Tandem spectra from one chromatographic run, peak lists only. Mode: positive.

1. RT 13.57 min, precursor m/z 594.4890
# very strong
281.052 / 282.059 / 296.234 / 546.408 / 549.359
# strong
71.087 / 91.055 / 233.166 / 307.256 / 313.300 / 322.216 / 460.811 / 463.164 / 476.444

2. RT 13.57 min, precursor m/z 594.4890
# very strong
264.236
# strong
248.214 / 312.170 / 313.180 / 328.340 / 340.094 / 513.510 / 559.435 / 560.495 / 565.376 / 577.574
# medium
167.064 / 298.257 / 309.321

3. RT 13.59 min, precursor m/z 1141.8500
# very strong
1141.835
# strong
367.155 / 601.308 / 650.461 / 882.121

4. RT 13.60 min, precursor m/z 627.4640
# very strong
177.117 / 582.386 / 587.346
# strong
89.061 / 131.068 / 177.106 / 236.101 / 263.978 / 291.215 / 343.302 / 495.351 / 533.422 / 605.401 / 610.447

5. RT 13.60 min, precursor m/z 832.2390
# very strong
355.074
# strong
281.052
# medium
201.094 / 225.101 / 281.066 / 295.112 / 341.023 / 355.056 / 356.066 / 356.080 / 373.111 / 554.401 / 580.908 / 670.580

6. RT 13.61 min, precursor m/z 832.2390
# very strong
355.069
# strong
221.086
# medium
281.049 / 281.060 / 295.109 / 327.326 / 356.053 / 356.069 / 371.214 / 429.101 / 445.125 / 504.115 / 537.507 / 554.381

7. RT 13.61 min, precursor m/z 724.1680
# very strong
378.217
# strong
228.813 / 267.181 / 408.252 / 429.279 / 436.347 / 496.799 / 525.355 / 554.369 / 555.316 / 581.915 / 684.377 / 706.623
# medium
516.830

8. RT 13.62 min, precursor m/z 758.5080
# very strong
59.054 / 744.412
# strong
100.109 / 195.061 / 241.206 / 350.170 / 355.259 / 380.756 / 401.290 / 426.202 / 521.330 / 525.265 / 547.336 / 740.686

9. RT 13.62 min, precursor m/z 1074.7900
# very strong
302.716 / 389.260 / 621.419 / 663.573 / 838.758 / 854.586
# strong
206.135 / 293.204 / 344.146 / 372.108 / 381.271 / 648.055 / 1066.250 / 1066.300

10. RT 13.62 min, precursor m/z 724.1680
# very strong
186.133 / 298.337 / 351.226 / 380.262 / 467.306 / 670.473 / 707.589
# strong
296.893 / 380.741 / 438.281 / 507.372 / 621.453 / 651.592 / 684.585

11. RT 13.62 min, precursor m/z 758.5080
# very strong
758.508
# medium
171.105 / 175.130 / 188.104 / 345.211 / 501.305 / 546.504 / 591.370 / 680.605 / 687.552 / 713.426
# weak
208.956 / 292.168 / 349.258

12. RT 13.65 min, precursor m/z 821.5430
# very strong
529.195
# strong
109.098 / 186.126 / 289.155 / 396.185 / 435.301 / 501.470 / 576.446 / 705.562 / 785.692 / 788.554 / 794.531 / 804.541 / 804.628

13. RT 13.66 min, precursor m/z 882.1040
# very strong
882.102
# medium
117.090 / 416.208 / 580.373 / 798.587
# weak
217.139 / 253.207 / 407.380 / 508.498 / 541.273 / 623.214 / 648.481 / 683.611 / 743.532

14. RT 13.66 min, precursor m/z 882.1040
# very strong
882.098
# strong
269.716
# medium
59.053 / 99.079 / 102.106 / 186.145 / 375.401 / 612.462 / 736.502 / 768.778 / 797.156 / 800.967 / 821.494 / 868.123

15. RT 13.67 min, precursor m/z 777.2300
# very strong
281.054 / 371.103 / 372.102
# strong
297.081 / 342.023 / 355.072 / 356.066 / 356.079 / 357.076 / 373.101 / 429.092 / 430.092
# medium
445.117 / 504.120

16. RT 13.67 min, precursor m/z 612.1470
# very strong
223.063 / 281.051 / 355.068
# strong
207.032 / 356.072 / 356.087
# medium
81.029 / 117.096 / 133.090 / 223.075 / 297.103 / 298.079 / 355.087 / 519.450

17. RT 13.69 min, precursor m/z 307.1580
# very strong
267.000
# medium
105.067 / 123.024 / 149.022 / 155.053 / 172.107 / 240.136 / 250.963 / 266.956 / 266.986 / 267.018 / 267.040 / 268.003 / 275.085

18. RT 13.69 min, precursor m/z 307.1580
# very strong
267.008
# strong
250.970 / 266.997
# medium
98.981 / 147.079 / 149.022 / 184.076 / 222.947 / 223.977 / 225.131 / 225.140 / 250.006 / 250.957 / 266.967

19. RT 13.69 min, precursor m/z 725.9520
# very strong
327.250 / 415.067 / 430.138 / 445.350 / 617.394
# strong
59.043 / 221.093 / 268.012 / 282.052 / 282.061 / 336.298 / 342.016 / 470.224 / 597.856

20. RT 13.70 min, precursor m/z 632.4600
# very strong
311.296
# medium
175.099 / 186.060 / 312.298 / 323.248 / 341.191 / 343.339 / 387.379 / 399.211 / 470.345 / 541.196 / 563.378 / 597.477 / 604.275

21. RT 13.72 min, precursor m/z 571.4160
# very strong
133.084 / 178.110 / 182.082 / 215.145 / 337.958 / 487.412 / 553.444
# strong
169.128

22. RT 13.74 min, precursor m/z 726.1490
# very strong
726.158
# medium
100.087 / 255.262 / 280.234 / 281.044 / 300.300 / 403.201 / 537.406 / 601.334 / 663.544 / 685.437 / 686.434
# weak
457.205 / 620.256

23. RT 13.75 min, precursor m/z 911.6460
# very strong
291.201 / 299.264 / 440.207 / 670.963 / 812.902 / 865.655
# strong
882.577

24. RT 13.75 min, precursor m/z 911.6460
# very strong
700.417
# strong
418.245 / 693.413 / 851.444 / 878.542
# medium
161.128 / 227.130 / 257.246 / 271.259 / 303.693 / 416.322 / 484.310 / 615.495 / 642.412

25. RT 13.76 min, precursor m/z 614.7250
# very strong
87.046 / 416.260
# strong
133.083 / 133.093 / 195.121 / 253.102 / 317.293 / 339.130 / 367.248 / 371.230 / 415.251 / 573.373 / 575.437
# medium
265.246

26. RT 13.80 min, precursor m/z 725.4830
# very strong
725.493
# medium
119.087 / 175.134 / 191.129 / 229.268 / 251.177 / 261.229 / 294.208 / 295.225 / 470.343 / 496.332 / 526.103 / 603.165 / 708.594

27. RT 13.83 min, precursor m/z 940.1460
# very strong
940.150
# strong
779.583
# medium
215.134 / 250.072 / 299.241 / 302.209 / 313.741 / 467.338 / 604.536 / 798.584 / 877.570 / 897.682

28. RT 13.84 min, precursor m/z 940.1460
# very strong
940.142
# medium
439.455 / 639.268 / 784.734 / 832.007 / 854.982 / 927.659
# weak
423.316 / 500.308 / 593.444 / 692.455 / 749.379 / 841.502

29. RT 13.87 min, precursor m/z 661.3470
# very strong
305.254 / 307.289 / 419.294 / 439.248 / 644.480
# strong
171.110 / 384.351 / 421.371 / 434.252 / 503.323 / 515.408 / 547.467 / 551.309 / 576.437

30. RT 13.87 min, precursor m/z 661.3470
# very strong
453.296 / 621.460
# strong
99.084 / 264.202 / 341.228 / 375.155 / 389.245 / 406.928 / 444.284 / 551.338 / 605.397 / 621.524 / 643.497
# medium
209.134

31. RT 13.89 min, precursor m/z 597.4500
# very strong
197.120 / 210.098 / 234.159 / 268.178 / 356.292 / 372.240 / 487.337 / 578.913
# strong
221.142 / 312.301 / 377.108 / 447.363 / 513.374 / 532.464

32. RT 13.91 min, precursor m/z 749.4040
# very strong
139.913 / 269.249 / 283.259 / 284.266 / 295.119 / 359.214 / 381.308 / 391.232 / 446.278 / 454.298 / 455.350 / 467.299 / 686.563 / 694.724

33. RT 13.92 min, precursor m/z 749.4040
# very strong
749.413
# medium
193.196 / 670.426 / 715.702
# weak
253.285 / 257.238 / 269.144 / 311.284 / 349.051 / 369.369 / 471.342 / 532.737 / 606.255 / 665.535

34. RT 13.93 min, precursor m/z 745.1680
# very strong
745.177
# medium
134.963 / 339.187 / 482.358
# weak
117.087 / 133.084 / 208.173 / 262.176 / 276.203 / 287.170 / 435.773 / 447.213 / 682.551 / 684.505

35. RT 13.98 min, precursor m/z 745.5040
# very strong
745.508
# medium
175.135 / 247.178 / 526.280 / 566.481 / 612.453 / 664.952 / 709.574
# weak
166.163 / 298.188 / 505.331 / 604.396 / 701.588 / 712.767

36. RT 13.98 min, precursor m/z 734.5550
# very strong
97.071 / 691.498
# strong
233.175 / 371.241 / 579.342 / 591.388 / 649.408 / 693.508 / 716.595
# medium
117.092 / 149.117 / 159.137 / 444.369 / 558.363

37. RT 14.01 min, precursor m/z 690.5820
# very strong
133.091 / 167.116 / 372.085 / 418.283 / 531.331 / 656.542
# strong
209.026 / 267.180 / 270.914 / 297.237 / 328.700 / 329.212 / 359.241 / 634.447

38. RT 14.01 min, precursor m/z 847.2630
# very strong
97.066 / 137.118 / 291.116 / 497.143 / 664.528 / 796.082 / 847.261
# strong
331.206 / 418.942 / 467.378 / 656.509 / 803.669 / 829.607 / 830.690

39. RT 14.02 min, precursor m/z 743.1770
# very strong
267.185 / 409.271 / 597.385 / 605.433
# strong
117.092 / 233.173 / 292.185 / 409.765 / 413.223 / 458.299 / 467.811 / 563.402 / 670.466 / 720.506

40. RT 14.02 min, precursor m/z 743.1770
# very strong
176.997 / 248.167 / 261.185 / 278.177 / 342.223 / 375.184 / 410.259 / 595.490 / 632.442 / 715.497 / 719.518
# strong
104.104 / 380.746 / 395.221

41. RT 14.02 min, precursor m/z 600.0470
# very strong
89.061 / 371.234 / 416.260 / 420.433
# strong
89.071 / 130.127 / 133.086 / 252.197 / 267.196 / 316.300 / 411.271 / 430.243 / 569.120

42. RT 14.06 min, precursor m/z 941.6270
# very strong
941.620
# medium
280.090 / 400.343 / 506.863 / 745.497 / 795.570 / 867.724 / 905.640
# weak
206.133 / 275.882 / 488.352 / 545.501 / 924.114 / 924.899

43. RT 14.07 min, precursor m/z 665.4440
# very strong
81.070 / 115.108 / 173.154 / 299.227 / 343.206 / 368.302 / 436.282 / 561.372 / 594.434 / 648.645 / 651.035 / 663.243

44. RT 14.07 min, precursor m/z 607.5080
# very strong
351.319 / 369.274
# strong
161.117 / 177.109 / 191.140 / 323.300 / 327.307 / 339.139 / 355.990 / 380.393 / 439.216 / 496.254 / 567.354

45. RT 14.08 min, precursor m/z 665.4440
# very strong
369.259 / 607.383
# strong
138.101 / 234.187 / 255.236 / 272.242 / 291.174 / 365.245 / 367.237 / 419.337 / 567.500 / 581.348 / 633.418 / 647.456

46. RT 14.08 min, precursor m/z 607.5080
# very strong
115.116 / 224.165 / 239.233 / 290.215 / 321.265 / 325.288 / 327.348 / 338.200 / 393.229 / 455.402 / 509.518 / 542.764 / 580.074 / 590.335

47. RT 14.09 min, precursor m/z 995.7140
# very strong
995.702
# medium
371.091 / 445.147 / 456.325 / 847.547 / 914.972
# weak
652.599 / 698.800 / 708.898 / 900.623 / 976.822

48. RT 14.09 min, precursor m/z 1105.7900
# very strong
312.259 / 350.136 / 1105.780
# strong
621.442 / 750.494 / 774.495 / 869.181 / 1005.242 / 1063.730

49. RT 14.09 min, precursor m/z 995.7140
# very strong
995.710
# medium
445.278 / 670.516 / 952.485
# weak
341.019 / 809.394 / 843.065 / 954.947

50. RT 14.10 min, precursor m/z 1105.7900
# very strong
853.540 / 925.254 / 1087.844
# strong
789.611 / 844.583 / 1018.053 / 1024.958

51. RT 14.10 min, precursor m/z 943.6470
# very strong
943.635
# weak
129.054 / 311.271 / 345.128 / 392.383 / 441.363 / 672.572 / 712.439 / 721.169 / 798.006 / 842.786 / 902.579

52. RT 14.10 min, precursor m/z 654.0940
# very strong
654.100
# medium
368.757 / 534.377 / 547.358 / 565.477 / 580.366 / 590.394 / 609.374 / 641.590
# weak
295.095 / 425.155 / 519.521 / 550.482 / 640.414

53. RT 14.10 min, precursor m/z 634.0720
# very strong
198.156 / 417.321
# strong
205.090 / 207.096 / 234.087 / 339.243 / 342.286 / 574.546 / 589.135 / 617.544 / 622.983

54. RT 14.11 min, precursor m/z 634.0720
# very strong
366.269 / 607.359
# strong
117.088 / 227.195 / 283.226 / 328.292 / 377.267 / 388.900 / 410.298 / 457.372 / 502.062 / 505.333 / 543.277 / 611.402

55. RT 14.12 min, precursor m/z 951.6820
# very strong
951.692
# medium
135.119 / 175.131 / 210.138 / 257.812 / 889.675
# weak
100.115 / 300.221 / 623.366 / 893.685 / 911.952

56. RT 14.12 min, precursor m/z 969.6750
# very strong
969.683
# medium
271.210 / 366.301 / 516.358 / 679.474 / 700.476 / 701.595 / 812.031 / 888.947 / 953.789

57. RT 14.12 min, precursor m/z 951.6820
# very strong
951.677
# medium
340.044 / 607.422
# weak
106.063 / 207.115 / 209.098 / 646.667 / 668.315 / 685.445 / 704.579 / 743.438 / 851.520 / 853.604 / 871.558

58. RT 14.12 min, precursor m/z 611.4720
# very strong
543.289
# strong
89.065 / 101.095 / 197.192 / 221.191 / 248.110 / 315.148 / 321.239 / 571.484 / 589.360

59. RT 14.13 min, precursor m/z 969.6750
# very strong
897.700
# strong
74.103 / 341.337 / 581.312 / 601.361 / 669.110 / 736.804 / 846.939 / 908.546 / 925.723 / 948.900

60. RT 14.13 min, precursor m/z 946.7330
# very strong
946.720
# strong
283.264
# medium
233.181 / 363.317 / 747.375 / 758.446 / 804.618 / 867.625
# weak
263.235 / 284.259 / 606.143 / 703.515 / 704.530 / 875.609

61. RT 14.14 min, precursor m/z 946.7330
# very strong
283.281 / 459.375 / 658.754 / 902.708 / 924.951 / 927.157
# strong
255.215 / 283.254 / 379.242 / 390.111 / 649.258 / 696.734 / 803.723 / 906.976

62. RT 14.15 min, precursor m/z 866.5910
# very strong
866.579
# medium
175.137 / 358.311 / 437.190 / 444.018 / 447.110 / 543.332 / 545.206 / 670.960 / 794.206 / 821.501 / 850.279

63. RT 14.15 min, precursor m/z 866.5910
# very strong
866.598
# medium
184.102 / 371.842 / 546.182 / 632.404 / 784.916 / 823.481 / 831.600

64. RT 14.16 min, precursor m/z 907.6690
# very strong
765.585
# strong
175.138 / 223.070 / 282.049 / 419.326 / 429.087 / 469.450 / 556.189 / 562.058 / 562.506 / 773.697 / 826.763 / 846.966 / 855.523

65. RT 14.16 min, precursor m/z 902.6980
# very strong
902.696
# medium
233.184 / 238.219 / 283.267 / 284.259 / 303.256 / 430.233 / 615.433 / 625.430 / 657.072 / 735.042 / 743.492 / 771.384 / 877.191

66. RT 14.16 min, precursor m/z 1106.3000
# very strong
1106.300
# strong
1070.327 / 1071.964
# medium
397.873 / 614.339 / 689.194 / 744.819 / 812.558 / 1104.186

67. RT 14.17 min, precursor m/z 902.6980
# very strong
902.699
# medium
165.091 / 165.165 / 269.235 / 283.266 / 480.290 / 563.401 / 579.498 / 697.639 / 804.951 / 821.683 / 868.657 / 880.249 / 882.989

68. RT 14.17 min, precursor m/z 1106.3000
# very strong
1106.299
# strong
175.132 / 825.572
# medium
306.145 / 480.811 / 808.533 / 860.346 / 1016.605 / 1028.928 / 1072.490

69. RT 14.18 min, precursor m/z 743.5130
# very strong
247.838 / 344.821 / 380.249 / 583.402 / 612.907 / 702.477
# strong
177.116 / 185.125 / 186.129 / 267.845 / 274.189 / 316.199 / 342.725 / 429.781

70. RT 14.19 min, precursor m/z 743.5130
# very strong
437.284 / 681.391
# strong
186.130 / 287.235 / 380.754 / 438.283 / 468.309 / 487.344 / 575.467 / 611.387 / 612.397 / 661.424 / 662.442 / 715.471

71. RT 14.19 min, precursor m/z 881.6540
# very strong
881.649
# medium
148.122 / 407.315 / 520.576 / 554.080
# weak
223.057 / 514.064 / 590.306 / 699.487 / 772.943 / 803.624 / 858.772

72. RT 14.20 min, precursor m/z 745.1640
# very strong
745.173
# medium
691.565
# weak
74.098 / 186.116 / 273.040 / 454.732 / 458.240 / 485.339 / 518.051 / 576.484 / 605.520 / 622.619 / 681.622 / 682.386

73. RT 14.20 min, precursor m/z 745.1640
# very strong
745.169
# weak
97.064 / 255.889 / 268.223 / 311.297 / 396.684 / 488.323 / 524.450 / 587.392 / 595.829 / 628.896 / 681.602 / 708.444 / 733.998

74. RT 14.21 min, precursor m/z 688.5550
# very strong
339.319 / 688.555
# strong
221.087 / 283.046 / 339.340 / 343.019 / 357.087 / 358.061 / 431.093 / 432.072 / 432.094 / 675.820
# medium
450.118 / 654.598

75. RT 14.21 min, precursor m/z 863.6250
# very strong
227.200 / 277.132 / 514.375
# strong
278.221 / 283.150 / 452.376 / 460.999 / 461.377 / 598.881 / 621.455 / 711.473 / 735.069 / 801.623

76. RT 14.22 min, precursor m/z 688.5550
# very strong
339.333 / 431.087 / 432.104 / 433.086
# strong
224.068 / 299.084 / 339.316 / 357.061 / 357.087 / 358.062 / 433.104 / 491.048 / 536.086 / 688.562

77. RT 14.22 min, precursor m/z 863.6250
# very strong
863.637
# medium
193.121 / 466.283
# weak
171.148 / 273.247 / 331.306 / 341.095 / 449.716 / 469.319 / 470.298 / 601.398 / 611.493 / 674.728 / 764.668

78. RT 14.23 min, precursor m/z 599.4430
# very strong
415.259 / 519.342
# strong
133.088 / 267.025 / 308.182 / 321.242 / 327.214 / 337.113 / 349.952 / 499.427 / 510.331 / 560.358

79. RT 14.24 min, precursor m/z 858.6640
# very strong
858.666
# strong
283.268
# medium
696.604
# weak
69.038 / 284.265 / 329.309 / 438.290 / 658.753 / 659.355 / 666.448 / 698.611 / 825.094 / 842.808 / 843.597

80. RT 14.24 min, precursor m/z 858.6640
# very strong
858.666
# strong
283.265
# medium
235.137
# weak
132.078 / 191.107 / 198.128 / 332.221 / 371.303 / 417.244 / 441.282 / 502.424 / 559.383 / 776.956 / 833.025

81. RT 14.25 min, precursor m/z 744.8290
# very strong
744.839
# weak
177.117 / 194.118 / 245.160 / 291.185 / 408.288 / 496.300 / 511.355 / 573.362 / 579.369 / 588.880 / 591.434 / 614.239 / 720.578

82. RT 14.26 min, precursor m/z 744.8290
# very strong
744.838
# weak
276.195 / 313.208 / 345.234 / 475.323 / 566.297 / 662.996 / 672.254 / 682.456 / 685.552 / 685.607 / 699.479 / 727.361 / 740.503

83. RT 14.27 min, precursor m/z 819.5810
# very strong
617.589
# strong
175.131 / 273.976 / 331.212 / 375.126 / 446.266 / 658.442 / 774.626 / 785.502 / 793.465 / 805.091
# medium
612.557 / 645.506 / 676.325

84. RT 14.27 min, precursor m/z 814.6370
# very strong
814.634
# medium
155.104 / 277.215 / 283.262 / 283.275 / 284.279 / 303.195 / 330.101 / 564.151 / 571.609 / 594.372 / 612.503 / 730.148 / 770.523

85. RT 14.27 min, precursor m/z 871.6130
# very strong
430.359 / 871.622
# strong
118.099 / 186.119 / 244.167
# medium
59.044 / 206.138 / 215.139 / 302.699 / 437.355 / 563.887 / 762.531 / 826.636 / 827.455

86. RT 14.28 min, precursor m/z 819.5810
# very strong
427.297 / 593.681 / 727.487
# strong
89.056 / 177.108 / 233.168 / 432.271 / 460.257 / 537.413 / 633.428 / 666.774 / 674.534 / 695.918 / 701.940

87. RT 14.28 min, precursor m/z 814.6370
# very strong
814.630
# medium
109.107 / 269.241 / 277.213 / 283.251 / 283.274 / 284.252 / 471.330 / 519.389 / 563.355 / 603.548 / 711.269 / 755.143 / 769.503

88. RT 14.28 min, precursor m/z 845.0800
# very strong
845.085
# medium
754.471
# weak
107.967 / 496.308 / 504.060 / 588.468 / 677.146 / 758.505 / 763.929 / 776.959 / 799.166 / 800.607

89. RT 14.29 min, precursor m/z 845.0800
# very strong
845.090
# medium
147.056 / 157.104 / 603.380 / 633.881 / 683.870 / 811.659
# weak
175.129 / 233.174 / 233.822 / 347.284 / 627.304 / 689.605 / 753.683

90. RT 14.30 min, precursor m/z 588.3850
# very strong
121.103 / 201.200 / 263.241 / 267.229 / 281.251 / 306.769 / 340.232 / 387.422 / 429.269 / 474.220 / 495.334 / 550.451 / 553.677 / 563.372

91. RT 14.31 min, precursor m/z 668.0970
# very strong
668.102
# strong
191.116 / 199.174 / 221.086 / 587.614
# medium
115.074 / 137.112 / 232.163 / 367.164 / 430.097 / 488.382 / 509.773 / 563.342 / 650.578

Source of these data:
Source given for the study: cover crops
Preparation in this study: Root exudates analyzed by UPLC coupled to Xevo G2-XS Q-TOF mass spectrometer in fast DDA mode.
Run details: material: root exudate
Dataset: CoverCrop RootExudates LCMS/MS DDA
Repository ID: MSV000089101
